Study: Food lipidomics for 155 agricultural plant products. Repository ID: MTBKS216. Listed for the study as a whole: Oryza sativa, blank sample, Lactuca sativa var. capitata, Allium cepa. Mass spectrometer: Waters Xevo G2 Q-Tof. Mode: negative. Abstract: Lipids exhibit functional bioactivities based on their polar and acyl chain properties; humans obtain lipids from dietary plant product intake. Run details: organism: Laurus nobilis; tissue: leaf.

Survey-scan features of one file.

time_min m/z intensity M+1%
4.96 801.608 7.8e2 -
4.96 545.423 5.5e2 -
4.96 758.464 3.8e2 -
4.96 936.524 6.6e2 -
4.96 957.615 2.7e2 -
4.96 791.405 1.9e2 -
4.97 802.574 8.2e2 -
4.97 736.469 7.9e2 -
4.97 142.882 7.8e2 -
4.97 860.631 6.8e2 43
4.97 779.597 6.2e2 -
4.97 111.008 4.6e2 -
4.97 734.475 4.2e2 -
4.97 732.442 3.2e2 -
4.97 815.651 3.1e2 -
4.97 153.866 2.8e2 -
4.97 121.040 2.2e2 -
4.97 796.630 5.7e2 -
4.97 299.206 5.5e2 -
4.97 698.493 6.7e2 -
4.97 691.432 3.7e2 -
4.98 797.630 6.3e2 -
4.98 674.488 6.3e2 -
4.98 756.440 4.6e2 -
4.99 956.616 5.9e2 -
4.99 123.058 2.4e2 -
5.00 996.708 8.6e2 86
5.00 320.726 4.5e2 -
5.00 159.975 2.8e2 -
5.00 299.202 5.0e2 -
5.00 937.534 4.1e2 -
5.00 134.895 3.2e2 -
5.00 692.441 3.0e2 -
5.00 835.594 2.1e2 -
5.00 144.881 5.2e2 -
5.00 805.597 3.1e2 -
5.00 101.934 2.9e2 -
5.00 200.858 2.7e2 -
5.00 509.497 2.4e2 -
5.00 927.602 1.9e2 -
